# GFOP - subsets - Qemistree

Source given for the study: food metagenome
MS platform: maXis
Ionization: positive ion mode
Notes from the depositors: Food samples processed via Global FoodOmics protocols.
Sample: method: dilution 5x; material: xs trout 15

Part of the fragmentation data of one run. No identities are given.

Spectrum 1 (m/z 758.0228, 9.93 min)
184.0732 | 100 / 185.0764 | 5 / 756.5097 | 3 / 758.0198 | 34

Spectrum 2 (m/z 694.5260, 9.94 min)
87.0458 | 5 / 146.9820 | 8 / 184.0737 | 100 / 311.2967 | 4 / 475.2911 | 5 / 514.4614 | 45 / 638.4554 | 37 / 639.4639 | 13 / 675.4494 | 8 / 691.5111 | 4 / 692.5569 | 7 / 694.5274 | 19

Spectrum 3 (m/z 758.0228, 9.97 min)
184.0734 | 100 / 185.0778 | 6 / 756.5084 | 5 / 758.0223 | 17

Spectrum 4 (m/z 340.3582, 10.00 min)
86.0982 | 1 / 88.0765 | 11 / 89.0785 | 1 / 124.9992 | 1 / 130.1228 | 1 / 184.0733 | 6 / 264.2684 | 4 / 265.2719 | 1 / 338.3413 | 11 / 340.3580 | 100

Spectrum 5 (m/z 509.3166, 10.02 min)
137.0602 | 51 / 184.0739 | 23 / 184.8847 | 16 / 507.3326 | 21 / 509.3172 | 100

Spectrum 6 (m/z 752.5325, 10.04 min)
146.9816 | 5 / 164.0078 | 3 / 184.0736 | 100 / 185.0781 | 6 / 361.2747 | 12 / 392.3011 | 3 / 577.5169 | 4 / 613.5566 | 15 / 614.5593 | 5 / 707.5049 | 5 / 750.5477 | 4 / 752.5317 | 7

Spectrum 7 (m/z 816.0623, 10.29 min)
184.0734 | 100 / 185.0770 | 17 / 186.0789 | 4 / 812.6110 | 6 / 813.6196 | 4 / 814.5575 | 4 / 816.0624 | 51

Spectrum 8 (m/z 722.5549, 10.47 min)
95.0847 | 1 / 121.0960 | 1 / 163.1451 | 1 / 184.0740 | 17 / 185.0750 | 2 / 337.2731 | 1 / 339.2932 | 1 / 385.2721 | 1 / 581.4924 | 2 / 582.4906 | 1 / 720.4603 | 1 / 720.5361 | 1 / 720.5970 | 1 / 722.5568 | 100

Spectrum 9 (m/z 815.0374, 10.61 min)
184.0734 | 100 / 185.0762 | 10 / 812.6134 | 3 / 815.0363 | 67

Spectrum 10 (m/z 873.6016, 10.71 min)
99.0800 | 1 / 115.0765 | 1 / 117.0899 | 1 / 157.1215 | 1 / 184.0741 | 18 / 185.0756 | 2 / 389.2497 | 2 / 447.2952 | 1 / 505.3376 | 1 / 563.3727 | 1 / 575.4941 | 1 / 621.4235 | 2 / 869.7225 | 4 / 870.5975 | 1 / 870.7253 | 5 / 871.6078 | 2 / 871.7378 | 3 / 873.6033 | 100

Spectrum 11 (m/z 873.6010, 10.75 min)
175.1336 | 1 / 184.0737 | 12 / 389.2468 | 1 / 447.2922 | 2 / 505.3307 | 2 / 563.3775 | 2 / 575.5084 | 2 / 621.4224 | 1 / 679.4558 | 1 / 737.5018 | 1 / 844.0549 | 2 / 853.5746 | 1 / 869.7216 | 5 / 870.6233 | 1 / 870.7318 | 5 / 871.6146 | 2 / 871.7329 | 2 / 873.6033 | 100

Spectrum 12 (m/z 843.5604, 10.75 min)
157.1213 | 1 / 184.0706 | 2 / 200.1218 | 1 / 417.2462 | 2 / 475.2898 | 3 / 533.3282 | 2 / 591.3634 | 1 / 649.4157 | 2 / 699.5383 | 2 / 707.4648 | 2 / 723.4896 | 1 / 765.4969 | 2 / 782.5719 | 2 / 820.5620 | 2 / 821.0542 | 2 / 821.5591 | 1 / 841.6859 | 2 / 843.5562 | 100

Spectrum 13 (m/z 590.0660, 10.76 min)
532.4740 | 5 / 587.5479 | 13 / 588.5481 | 5 / 590.0665 | 100

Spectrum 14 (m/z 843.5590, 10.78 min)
145.0860 | 1 / 184.0738 | 3 / 200.1225 | 3 / 417.2442 | 2 / 475.2882 | 2 / 533.3308 | 2 / 591.3702 | 2 / 649.4062 | 2 / 699.5269 | 1 / 707.4589 | 2 / 765.5072 | 1 / 820.5521 | 3 / 821.0586 | 1 / 823.5407 | 2 / 841.0800 | 1 / 841.5862 | 1 / 841.6917 | 2 / 843.5562 | 100

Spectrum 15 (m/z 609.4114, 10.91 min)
280.2587 | 5 / 299.3028 | 3 / 308.2972 | 3 / 310.3120 | 4 / 325.3319 | 3 / 563.5320 | 4 / 606.4243 | 3 / 609.4127 | 100

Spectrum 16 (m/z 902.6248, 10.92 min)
117.0920 | 2 / 157.1032 | 2 / 175.1365 | 2 / 184.0716 | 1 / 389.2470 | 1 / 447.2951 | 1 / 505.3299 | 3 / 563.3712 | 2 / 601.5119 | 1 / 621.4267 | 2 / 679.4655 | 2 / 735.4993 | 12 / 735.5687 | 1 / 736.5028 | 6 / 737.5041 | 5 / 738.5106 | 1 / 795.5436 | 1 / 902.6243 | 100

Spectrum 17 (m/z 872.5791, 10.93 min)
157.1223 | 1 / 184.0732 | 3 / 200.1203 | 1 / 417.2452 | 2 / 475.2861 | 2 / 533.3328 | 1 / 591.3683 | 2 / 649.4125 | 2 / 707.4638 | 2 / 765.4949 | 1 / 823.5456 | 1 / 849.5763 | 1 / 850.0776 | 1 / 869.7186 | 5 / 870.1016 | 1 / 870.6027 | 2 / 870.7277 | 3 / 872.5795 | 100

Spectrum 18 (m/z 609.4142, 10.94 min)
282.2825 | 2 / 310.3102 | 2 / 606.4225 | 2 / 609.4122 | 100

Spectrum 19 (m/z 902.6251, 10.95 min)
117.0927 | 2 / 157.1234 | 1 / 184.0702 | 1 / 244.1649 | 1 / 447.2933 | 1 / 505.3373 | 2 / 563.3760 | 2 / 564.3846 | 1 / 621.4225 | 1 / 679.4591 | 2 / 735.4321 | 1 / 735.5009 | 9 / 736.5004 | 5 / 737.5062 | 4 / 795.5436 | 2 / 872.5948 | 1 / 873.0870 | 2 / 902.6235 | 100

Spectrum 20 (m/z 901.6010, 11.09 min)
87.0449 | 1 / 184.0730 | 1 / 200.1229 | 1 / 417.2525 | 1 / 475.2910 | 2 / 533.3301 | 3 / 591.3721 | 2 / 649.4128 | 2 / 650.4194 | 1 / 707.4611 | 1 / 765.4967 | 2 / 823.5464 | 1 / 824.5456 | 1 / 879.0931 | 1 / 881.5878 | 1 / 899.1185 | 2 / 899.6098 | 1 / 901.5969 | 100

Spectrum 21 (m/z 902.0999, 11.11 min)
99.0818 | 1 / 175.1314 | 1 / 359.2054 | 1 / 417.2487 | 2 / 475.2907 | 2 / 476.3022 | 1 / 533.3331 | 2 / 591.3762 | 2 / 649.4122 | 1 / 707.4603 | 2 / 737.5184 | 1 / 765.4968 | 2 / 823.5367 | 2 / 879.6042 | 1 / 881.5723 | 1 / 899.6291 | 2 / 900.1243 | 1 / 902.0996 | 100

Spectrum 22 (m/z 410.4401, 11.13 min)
158.1562 | 8 / 186.1829 | 5 / 408.4241 | 6 / 410.4384 | 100

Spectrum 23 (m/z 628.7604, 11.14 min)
345.1845 | 2 / 438.2879 | 3 / 438.7932 | 3 / 497.3408 | 2 / 621.4312 | 3 / 625.3920 | 2 / 625.4740 | 4 / 626.3924 | 2 / 626.4940 | 2 / 628.7607 | 100

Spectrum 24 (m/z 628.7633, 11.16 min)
279.9122 | 1 / 342.2204 | 2 / 389.2483 | 1 / 467.3081 | 2 / 505.3282 | 2 / 585.5407 | 1 / 586.5345 | 1 / 621.4195 | 1 / 625.3124 | 3 / 625.3876 | 3 / 625.9107 | 1 / 626.4843 | 2 / 628.7621 | 100

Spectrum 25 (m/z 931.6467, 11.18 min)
117.0915 | 2 / 117.9588 | 1 / 157.1192 | 2 / 175.1340 | 1 / 184.0730 | 2 / 186.1279 | 2 / 563.3745 | 1 / 621.4241 | 2 / 680.4738 | 1 / 737.5114 | 2 / 738.5059 | 2 / 763.5301 | 1 / 795.5545 | 2 / 931.6446 | 100

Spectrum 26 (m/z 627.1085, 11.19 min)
322.1960 | 14 / 409.2657 | 27 / 438.2893 | 18 / 438.7824 | 12 / 447.2930 | 17 / 467.3010 | 14 / 467.8060 | 13 / 563.3711 | 17 / 621.4224 | 30 / 623.3797 | 20 / 624.0368 | 100 / 624.3738 | 37 / 625.0398 | 14 / 625.3053 | 27 / 625.3931 | 31

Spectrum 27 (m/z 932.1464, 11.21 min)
117.0887 | 2 / 184.0758 | 2 / 447.2986 | 2 / 505.3317 | 1 / 563.3767 | 2 / 591.3835 | 2 / 737.5057 | 2 / 930.6211 | 39 / 932.1474 | 100

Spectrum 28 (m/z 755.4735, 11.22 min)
146.9806 | 7 / 184.0733 | 100 / 551.5088 | 4 / 687.4954 | 19 / 688.4983 | 7 / 697.4787 | 4

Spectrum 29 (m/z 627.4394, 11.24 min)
351.2216 | 17 / 409.2713 | 26 / 447.2942 | 16 / 505.3296 | 13 / 563.3655 | 14 / 612.4240 | 13 / 624.0352 | 100 / 624.3828 | 45 / 625.0266 | 22 / 625.3041 | 27 / 625.3785 | 18

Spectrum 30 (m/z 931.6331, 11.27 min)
87.0470 | 1 / 157.1210 | 2 / 184.0731 | 1 / 417.2423 | 2 / 475.2875 | 2 / 533.3322 | 2 / 591.3752 | 1 / 621.4113 | 1 / 649.4226 | 1 / 650.4238 | 2 / 707.4571 | 1 / 765.4966 | 2 / 881.5853 | 2 / 907.6142 | 1 / 928.6472 | 2 / 929.1475 | 2 / 929.6761 | 1 / 931.6281 | 100

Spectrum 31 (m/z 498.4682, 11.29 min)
93.0717 | 3 / 105.0710 | 6 / 107.0847 | 3 / 131.0902 | 4 / 135.1215 | 3 / 280.2982 | 6 / 292.3016 | 8 / 293.3080 | 5 / 294.2820 | 3 / 309.3070 | 4 / 494.5656 | 4 / 495.5713 | 100 / 496.5754 | 20 / 498.4671 | 41

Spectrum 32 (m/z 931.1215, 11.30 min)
87.0452 | 2 / 117.0905 | 1 / 261.1708 | 1 / 417.2489 | 2 / 475.2851 | 2 / 533.3344 | 2 / 591.3703 | 1 / 649.4102 | 2 / 650.4235 | 1 / 707.4560 | 2 / 765.4966 | 1 / 766.5051 | 1 / 823.5407 | 2 / 881.5665 | 1 / 907.5974 | 1 / 928.1476 | 2 / 928.6443 | 2 / 931.1199 | 100

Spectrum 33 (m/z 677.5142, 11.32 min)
184.0730 | 24 / 252.2696 | 4 / 264.2681 | 40 / 265.2712 | 11 / 278.2881 | 4 / 282.2783 | 9 / 292.3011 | 5 / 611.4666 | 8 / 658.6418 | 3 / 659.6541 | 3 / 674.6285 | 8 / 677.5106 | 100

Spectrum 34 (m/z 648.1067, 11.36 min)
252.2701 | 10 / 264.2689 | 100 / 265.2733 | 14 / 282.2799 | 21 / 283.2835 | 3 / 632.6345 | 9 / 633.6403 | 4 / 648.1056 | 36

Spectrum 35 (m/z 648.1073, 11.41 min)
252.2682 | 9 / 264.2689 | 100 / 265.2718 | 15 / 282.2798 | 18 / 632.6365 | 10 / 633.6386 | 3 / 648.1069 | 48

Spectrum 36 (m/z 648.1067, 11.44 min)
252.2677 | 12 / 264.2687 | 100 / 265.2720 | 13 / 282.2791 | 19 / 632.6341 | 10 / 648.1076 | 45

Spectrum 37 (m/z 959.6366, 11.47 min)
99.0805 | 2 / 117.0895 | 1 / 157.1245 | 2 / 175.1333 | 1 / 200.1163 | 1 / 417.2522 | 1 / 591.3755 | 1 / 621.4233 | 1 / 649.4105 | 2 / 679.4551 | 1 / 707.4529 | 4 / 765.4968 | 1 / 823.5361 | 2 / 939.6157 | 2 / 940.6349 | 1 / 957.1592 | 2 / 957.6601 | 3 / 959.6410 | 100

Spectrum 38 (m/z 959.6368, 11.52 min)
87.0465 | 1 / 200.1237 | 2 / 341.1963 | 2 / 475.2912 | 3 / 533.3294 | 2 / 591.3723 | 3 / 649.3998 | 2 / 707.4591 | 2 / 957.1629 | 3 / 957.6676 | 3 / 959.6408 | 100

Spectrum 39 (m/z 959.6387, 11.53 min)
258.1647 | 2 / 475.2882 | 2 / 533.3300 | 3 / 957.1562 | 2 / 959.6386 | 100

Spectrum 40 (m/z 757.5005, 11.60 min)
146.9832 | 3 / 184.0731 | 100 / 689.5134 | 60 / 690.5181 | 31 / 691.5189 | 7 / 755.4529 | 20

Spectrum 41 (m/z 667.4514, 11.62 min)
115.9657 | 2 / 337.2762 | 2 / 339.2874 | 3 / 467.3084 | 4 / 651.4423 | 2 / 651.7823 | 3 / 652.1031 | 2 / 664.5036 | 7 / 665.4393 | 2 / 665.4977 | 3 / 667.4493 | 100

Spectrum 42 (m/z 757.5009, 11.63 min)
146.9805 | 4 / 184.0733 | 100 / 185.0766 | 6 / 689.5135 | 34 / 690.5127 | 10 / 755.4570 | 17

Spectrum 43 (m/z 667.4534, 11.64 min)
115.9636 | 1 / 313.2786 | 2 / 339.2921 | 1 / 409.2696 | 2 / 423.2653 | 1 / 438.2868 | 2 / 452.2856 | 1 / 510.3274 | 2 / 651.4344 | 2 / 651.7734 | 2 / 664.4936 | 4 / 665.4710 | 1 / 665.5204 | 2 / 667.4510 | 100

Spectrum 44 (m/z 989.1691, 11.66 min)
87.0453 | 3 / 417.2402 | 3 / 591.3705 | 3 / 987.1934 | 3 / 989.1636 | 100

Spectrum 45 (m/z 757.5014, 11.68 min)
146.9814 | 4 / 184.0732 | 100 / 573.4901 | 4 / 689.5104 | 66 / 690.5159 | 26 / 691.5170 | 6 / 755.4578 | 22 / 757.5047 | 8

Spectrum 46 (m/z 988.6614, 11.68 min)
87.0446 | 3 / 533.3273 | 3 / 765.5010 | 4 / 988.6616 | 100

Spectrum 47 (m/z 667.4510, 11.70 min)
87.0440 | 1 / 409.7654 | 1 / 438.2879 | 1 / 438.8079 | 1 / 447.2850 | 1 / 467.3034 | 1 / 481.3042 | 1 / 496.3301 | 1 / 510.8306 | 1 / 601.4858 | 1 / 621.4398 | 1 / 649.4003 | 1 / 651.4376 | 4 / 651.7666 | 2 / 652.1050 | 1 / 665.4796 | 1 / 665.5275 | 2 / 667.4521 | 100

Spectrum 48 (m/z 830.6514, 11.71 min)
184.0722 | 7 / 665.5140 | 4 / 667.5222 | 2 / 689.5264 | 2 / 830.6508 | 100

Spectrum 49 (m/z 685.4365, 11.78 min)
685.4367 | 100

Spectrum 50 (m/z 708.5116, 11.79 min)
439.2037 | 7 / 495.2679 | 55 / 496.2686 | 22 / 497.2709 | 5 / 551.3293 | 80 / 552.3322 | 32 / 553.3330 | 5 / 607.3936 | 95 / 608.3971 | 42 / 609.3987 | 11 / 639.4915 | 9 / 640.5011 | 6 / 663.4547 | 100 / 664.4562 | 43 / 665.4573 | 9 / 705.5408 | 5 / 706.4772 | 4 / 708.5054 | 9

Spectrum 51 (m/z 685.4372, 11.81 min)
685.4373 | 100

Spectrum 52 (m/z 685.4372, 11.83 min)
685.4372 | 100

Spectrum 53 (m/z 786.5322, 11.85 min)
124.0866 | 65 / 125.0812 | 24 / 146.9818 | 16 / 164.0094 | 6 / 184.0731 | 100 / 185.0773 | 6 / 551.3350 | 8 / 577.5180 | 6 / 578.5231 | 6 / 600.4984 | 6 / 645.4855 | 12 / 649.5190 | 8 / 663.4485 | 7 / 723.5052 | 6 / 724.4981 | 7 / 725.5068 | 6 / 743.4598 | 6 / 783.5754 | 13

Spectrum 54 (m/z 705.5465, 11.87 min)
495.2669 | 5 / 496.2722 | 4 / 551.3270 | 11 / 607.3806 | 5 / 608.3929 | 3 / 639.4988 | 15 / 640.5005 | 5 / 664.4603 | 3 / 705.5438 | 100

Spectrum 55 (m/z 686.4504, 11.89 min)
452.2818 | 2 / 472.3029 | 1 / 475.2843 | 1 / 510.3257 | 2 / 533.3310 | 2 / 591.3751 | 1 / 649.4156 | 1 / 667.4520 | 2 / 670.7817 | 3 / 671.1210 | 6 / 671.4583 | 2 / 671.7845 | 2 / 679.4645 | 2 / 683.3795 | 2 / 683.4460 | 4 / 684.4528 | 1 / 686.4514 | 100

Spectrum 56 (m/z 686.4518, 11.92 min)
417.2393 | 2 / 475.2883 | 2 / 510.3394 | 2 / 533.3367 | 2 / 615.5006 | 7 / 616.5030 | 5 / 670.7776 | 6 / 671.1227 | 5 / 671.4568 | 3 / 671.7891 | 3 / 683.4393 | 3 / 683.9471 | 2 / 684.4286 | 2 / 686.4515 | 100

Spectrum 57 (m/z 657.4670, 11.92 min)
90.9776 | 5 / 589.4815 | 100 / 590.4840 | 38 / 591.4885 | 11 / 654.4052 | 3

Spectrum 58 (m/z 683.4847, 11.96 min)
615.4969 | 100 / 616.4991 | 44 / 617.4985 | 10 / 670.7802 | 5 / 671.1126 | 8 / 681.3871 | 3

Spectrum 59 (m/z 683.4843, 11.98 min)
615.4969 | 100 / 616.4989 | 40 / 617.4898 | 5 / 671.1132 | 5

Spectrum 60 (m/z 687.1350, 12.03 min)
438.2894 | 1 / 438.7915 | 1 / 505.3387 | 1 / 525.8555 | 1 / 545.3691 | 1 / 615.4945 | 2 / 616.5007 | 5 / 617.5026 | 2 / 685.4371 | 6 / 685.5549 | 1 / 687.1358 | 100

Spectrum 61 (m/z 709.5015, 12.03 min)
641.5131 | 100 / 642.5137 | 41 / 643.5199 | 7 / 686.8021 | 5 / 687.1339 | 4 / 705.7956 | 7 / 706.1277 | 5 / 706.4686 | 8 / 706.5433 | 5

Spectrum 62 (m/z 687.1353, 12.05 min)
333.2775 | 1 / 389.2562 | 2 / 438.2871 | 1 / 615.4951 | 2 / 616.5034 | 5 / 621.4206 | 1 / 679.4764 | 1 / 685.4362 | 4 / 685.5483 | 1 / 687.1349 | 100

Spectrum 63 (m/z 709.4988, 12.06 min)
90.9757 | 6 / 641.5127 | 100 / 642.5134 | 47 / 643.5214 | 14 / 686.7972 | 5 / 687.1282 | 11 / 687.8009 | 3 / 705.8000 | 8 / 706.1387 | 13 / 706.4795 | 10 / 706.8153 | 5 / 707.1472 | 3

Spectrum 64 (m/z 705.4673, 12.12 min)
184.0734 | 4 / 475.2980 | 3 / 481.8145 | 5 / 641.5137 | 47 / 642.5156 | 12 / 687.1200 | 5 / 690.1274 | 8 / 690.4749 | 6 / 690.8113 | 3 / 705.4633 | 100

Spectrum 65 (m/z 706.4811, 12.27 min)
438.7984 | 3 / 467.3080 | 3 / 563.3735 | 2 / 641.5137 | 7 / 679.4619 | 2 / 690.1140 | 2 / 690.4684 | 2 / 690.7918 | 2 / 706.4841 | 100

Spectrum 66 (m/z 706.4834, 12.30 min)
380.7440 | 3 / 438.2970 | 2 / 467.3123 | 1 / 641.5113 | 4 / 679.4630 | 2 / 690.1280 | 2 / 706.4835 | 100

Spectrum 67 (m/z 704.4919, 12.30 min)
351.2273 | 98 / 641.5183 | 87 / 690.4657 | 100

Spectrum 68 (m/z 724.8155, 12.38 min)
685.4333 | 16 / 706.1582 | 6 / 706.4810 | 13 / 706.8207 | 10 / 707.1537 | 6 / 709.4742 | 8 / 710.1416 | 5 / 724.8099 | 100

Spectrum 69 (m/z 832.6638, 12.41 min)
184.0748 | 2 / 693.5407 | 1 / 694.5466 | 1 / 829.7014 | 1 / 830.4822 | 1 / 830.6453 | 1 / 832.6649 | 100

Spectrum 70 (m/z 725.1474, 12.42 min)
452.2803 | 3 / 685.4335 | 10 / 686.4354 | 5 / 706.1572 | 8 / 706.4856 | 7 / 706.8229 | 5 / 707.1487 | 3 / 709.4786 | 3 / 725.1459 | 100

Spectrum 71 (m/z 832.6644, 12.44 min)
184.0764 | 2 / 832.6655 | 100

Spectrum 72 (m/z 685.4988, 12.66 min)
90.9749 | 6 / 617.5111 | 100 / 618.5154 | 46 / 619.5141 | 9 / 683.4266 | 3

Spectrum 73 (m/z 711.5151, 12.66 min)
90.9756 | 5 / 643.4473 | 5 / 643.5272 | 100 / 644.5303 | 51 / 645.5317 | 11

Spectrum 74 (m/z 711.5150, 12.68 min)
643.5290 | 100 / 644.5312 | 47 / 645.5356 | 12
